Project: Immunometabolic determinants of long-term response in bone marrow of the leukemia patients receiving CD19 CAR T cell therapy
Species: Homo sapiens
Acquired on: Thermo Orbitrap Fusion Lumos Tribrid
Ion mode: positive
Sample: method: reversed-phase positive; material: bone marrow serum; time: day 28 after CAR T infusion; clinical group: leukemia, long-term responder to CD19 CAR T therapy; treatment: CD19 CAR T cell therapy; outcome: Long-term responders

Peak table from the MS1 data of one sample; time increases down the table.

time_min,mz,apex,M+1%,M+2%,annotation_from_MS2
8.08,1135.788,5.5e6,-,-,
8.09,1064.737,9.4e6,-,-,
8.09,1071.053,9.4e6,-,-,
8.09,1159.862,9.0e6,-,-,
8.09,1135.719,8.9e6,-,-,
8.09,952.383,8.1e6,-,-,
8.09,1135.653,7.4e6,-,-,
8.09,1438.402,7.4e6,-,-,
8.09,1002.403,6.2e6,-,-,
8.09,1135.517,5.8e6,130,-,
8.10,1142.455,1.0e7,-,-,
8.10,1224.203,9.8e6,-,-,
8.10,178.290,6.8e6,-,-,
8.10,952.103,6.7e6,-,-,
8.10,1008.404,5.6e6,-,-,
8.12,316.248,1.9e7,-,-,CAR 10:0; C17H33NO4 [M+H]+
8.20,226.180,7.0e6,-,-,C13H24NO2+
8.32,414.300,7.1e7,28,4,C26H40NO3+
8.32,432.311,2.6e7,27,-,C26H42NO4+
8.32,274.274,1.6e7,16,-,
8.32,450.321,1.5e7,30,-,C26H44NO5+
8.50,522.355,8.8e6,35,-,LPC 18:1; C26H52NO7P [M+H]+
8.51,583.255,2.2e7,36,6,
8.51,368.279,5.6e6,-,-,C21H38NO4+
8.56,344.280,6.9e6,-,-,
8.66,228.196,1.0e7,14,-,C13H26NO2+
8.66,512.334,7.7e6,28,6,
8.67,255.178,6.0e6,-,-,
8.73,370.295,8.8e6,20,-,CAR 14:1; C21H39NO4 [M+H]+
8.74,158.154,6.8e6,9,-,
8.76,496.340,1.2e7,-,-,LPC 16:0; C24H50NO7P [M+H]+
8.83,357.279,5.5e6,24,-,
8.84,414.300,1.6e7,28,-,C26H40NO3+
8.84,432.311,6.8e6,27,-,Glycoursodeoxycholic acid; C26H43NO5 [M+H-H2O]+
8.94,414.300,9.0e6,27,-,C26H40NO3+
8.95,412.321,3.6e7,28,4,
9.00,286.144,5.2e7,19,2,Piperine; C17H19NO3 [M+H]+
9.02,209.117,6.2e6,14,-,C12H17O3+
9.03,376.259,1.2e8,22,3,C21H34N3O3+
9.03,393.286,3.2e7,25,2,
